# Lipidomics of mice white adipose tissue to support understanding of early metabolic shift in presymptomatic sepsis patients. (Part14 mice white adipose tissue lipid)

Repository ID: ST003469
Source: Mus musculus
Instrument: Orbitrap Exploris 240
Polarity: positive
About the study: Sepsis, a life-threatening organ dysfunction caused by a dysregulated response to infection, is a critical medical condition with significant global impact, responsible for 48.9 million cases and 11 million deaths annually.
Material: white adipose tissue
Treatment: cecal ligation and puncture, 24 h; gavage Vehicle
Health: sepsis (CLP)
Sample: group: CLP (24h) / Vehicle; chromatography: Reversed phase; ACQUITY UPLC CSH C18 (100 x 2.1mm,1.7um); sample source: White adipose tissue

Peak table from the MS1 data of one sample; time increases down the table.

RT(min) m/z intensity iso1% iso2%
6.50 239.237 2.0e6 18 -
6.50 493.461 1.1e6 - -
6.50 533.455 8.1e5 37 -
6.51 832.585 3.8e6 62 -
6.51 313.274 8.9e5 - -
6.51 561.450 8.1e5 42 -
6.52 520.472 4.2e6 33 -
6.52 707.169 3.2e6 - -
6.52 723.143 3.0e6 73 54
6.52 728.231 2.5e6 60 -
6.52 257.248 2.3e6 - -
6.52 221.190 1.9e6 19 -
6.52 716.230 7.6e5 - -
6.52 584.525 7.0e5 - -
6.53 744.261 3.7e6 69 45
6.53 916.591 1.1e6 - -
6.53 738.506 8.8e5 - -
6.53 580.106 7.1e5 - -
6.54 686.188 3.3e6 - -
6.54 687.185 2.7e6 50 15
6.54 708.170 2.4e6 70 29
6.54 461.435 1.9e6 45 -
6.54 758.278 9.4e5 72 54
6.54 238.099 8.8e5 - -
6.55 685.187 4.3e6 - -
6.55 634.505 7.1e5 - -
6.56 764.521 2.6e6 51 -
6.56 570.547 2.4e6 40 -
6.56 760.594 2.3e6 25 -
6.56 563.074 1.8e6 49 35
6.56 651.145 1.6e6 65 46
6.56 742.570 1.5e6 - -
6.56 579.106 1.2e6 - -
6.57 369.352 2.7e6 33 -
6.57 615.404 1.8e6 35 -
6.57 757.485 1.3e6 - -
6.58 688.491 3.4e6 35 -
6.58 622.505 3.1e6 44 -
6.58 882.600 2.6e6 63 17
6.58 672.520 2.1e6 57 -
6.58 1402.027 1.6e6 93 41
6.58 425.399 1.2e6 30 -
6.58 840.509 7.4e5 - -
6.59 684.493 2.5e6 46 18
6.59 794.511 1.4e6 - -
6.59 1446.089 8.5e5 113 52
6.59 1470.090 7.4e5 77 -
6.61 692.502 2.0e6 51 -
6.61 692.583 1.4e6 50 -
6.61 812.615 1.2e6 - -
6.61 616.493 9.0e5 56 -
6.61 397.754 8.6e5 - -
6.61 550.484 8.0e5 - -
6.61 757.629 7.9e5 - -
6.61 790.536 7.8e5 50 -
6.61 641.475 7.1e5 59 -
6.62 700.490 2.8e6 40 -
6.62 726.542 2.4e6 45 -
6.62 566.478 1.9e6 40 -
6.62 668.462 1.3e6 37 -
6.62 571.433 9.0e5 - -
6.62 1291.955 7.6e5 99 -
6.62 760.553 7.2e5 73 -
6.62 700.550 7.1e5 60 -
6.63 736.585 2.5e6 39 -
6.63 712.524 2.0e6 37 -
6.63 780.550 2.0e6 46 -
6.63 729.562 1.3e6 - -
6.63 534.488 8.3e5 38 -
6.63 584.466 7.6e5 50 -
6.64 524.468 3.3e6 38 -
6.64 295.227 1.7e6 - -
6.64 507.441 1.3e6 30 -
6.64 552.499 9.3e5 - -
6.64 574.481 7.2e5 - -
6.65 1341.970 2.0e6 73 39
6.65 529.423 1.5e6 - -
6.65 1452.044 1.4e6 83 51
6.65 742.534 1.1e6 - -
6.66 706.584 4.0e6 - -
6.66 804.552 3.4e6 48 -
6.66 678.542 3.2e6 44 16
6.66 728.557 2.2e6 - -
6.66 702.542 2.1e6 - -
6.66 530.443 1.7e6 40 -
6.66 203.086 1.6e6 - -
6.66 598.504 1.0e6 43 -
6.66 447.420 9.6e5 26 -
6.66 676.491 8.7e5 - -
6.66 435.384 8.7e5 - -
6.66 749.528 7.8e5 - -
6.67 725.557 4.1e6 - -
6.67 718.479 2.7e6 44 -
6.67 468.441 1.3e6 - -
6.67 1478.057 9.9e5 - -
6.67 1440.043 8.8e5 - -
6.67 887.563 8.2e5 48 -
6.68 438.402 9.1e5 - -
6.68 510.488 8.6e5 40 -
6.68 463.415 8.5e5 32 -
6.68 659.491 8.3e5 96 -
6.69 904.591 5.0e6 46 16
6.69 454.425 2.6e6 32 -
6.69 239.237 2.4e6 17 -
6.69 736.574 1.5e6 - -
6.69 734.446 1.1e6 42 -
6.69 524.504 1.1e6 - -
6.69 341.269 7.0e5 - -
6.70 878.576 6.8e6 49 19
6.70 1391.985 4.6e6 92 43
6.70 433.404 3.6e6 38 -
6.70 714.508 2.7e6 46 -
6.70 618.473 2.6e6 39 -
6.70 584.491 2.5e6 41 -
6.70 750.566 2.3e6 49 -
6.70 861.549 2.1e6 44 -
6.70 1399.064 2.1e6 86 47
6.70 1479.064 9.7e5 61 -
6.72 640.548 1.5e6 48 -
6.72 912.197 1.5e6 90 87
6.72 601.519 1.3e6 46 -
6.73 929.594 4.2e6 - -
6.73 836.200 1.2e6 82 70
6.73 456.441 9.7e5 36 -
6.73 339.290 7.2e5 - -
6.74 582.509 1.2e6 47 -
6.74 365.341 8.3e5 - -
6.77 928.591 6.9e6 - -
6.77 676.527 6.2e6 44 -
6.77 753.563 1.5e6 - -
6.77 911.565 1.4e6 50 -
6.77 721.585 1.2e6 40 -
6.77 422.762 7.3e5 - -
6.78 792.591 2.6e6 43 -
6.78 698.536 1.8e6 47 -
6.78 930.601 1.4e6 - -
6.78 740.522 1.3e6 72 -
6.78 632.525 1.2e6 38 -
6.79 650.536 5.3e6 55 -
6.79 599.428 4.4e6 48 11
6.79 622.504 3.8e6 43 -
6.79 694.598 3.6e6 38 14
6.79 844.525 3.2e6 53 26
6.79 736.524 1.4e6 - -
6.79 786.529 1.1e6 57 -
6.79 586.504 9.2e5 36 -
6.80 684.523 1.8e6 35 -
6.80 680.582 7.7e5 - -
6.80 203.081 7.2e5 - -
6.81 770.569 5.2e6 49 -
6.81 615.402 3.2e6 45 -
6.81 752.559 2.3e6 - -
6.81 820.585 9.1e5 55 23
6.81 890.523 7.8e5 79 -
6.82 493.462 9.6e5 - -
6.84 729.524 1.1e6 - -
6.84 744.492 9.0e5 42 -
6.85 772.527 1.1e6 58 23
6.86 454.425 1.4e6 32 -
6.86 682.525 8.5e5 - -
6.86 662.476 7.0e5 46 -
6.87 854.569 2.5e6 - -
6.87 728.520 2.4e6 - -
6.87 734.512 2.3e6 47 -
6.87 641.475 1.5e6 - -
6.87 465.430 8.0e5 34 -
6.88 459.420 4.4e6 35 6
6.88 692.583 2.7e6 52 -
6.88 904.591 1.1e6 - -
6.88 480.441 1.0e6 32 -
6.88 724.624 9.8e5 54 17
6.89 664.552 1.6e6 50 -
6.89 523.492 1.1e6 - -
6.89 657.449 8.1e5 43 -
6.90 550.519 2.6e6 38 9
6.90 587.429 2.5e6 - -
6.90 778.575 1.8e6 50 -
6.90 660.519 1.6e6 - -
6.90 855.573 1.3e6 37 -
6.90 506.457 1.0e6 31 -
6.90 499.412 1.0e6 34 -
6.91 610.505 2.9e6 42 -
6.91 603.402 1.9e6 38 15
6.91 536.504 1.4e6 - -
6.92 522.488 2.7e6 - -
6.93 624.520 1.4e6 - -
6.93 409.404 7.7e5 36 -
6.94 588.432 9.3e5 - -
6.94 584.524 9.2e5 41 -
6.96 564.464 2.2e6 38 -
6.96 561.449 2.2e6 37 -
6.96 563.465 1.9e6 - -
6.96 556.494 1.4e6 44 -
6.96 684.496 1.3e6 49 -
6.96 776.582 1.3e6 40 -
6.96 539.468 7.8e5 43 -
6.96 577.423 7.2e5 - -
6.97 313.274 3.1e6 21 -
6.97 612.556 8.1e5 46 -
6.97 680.583 7.0e5 - -
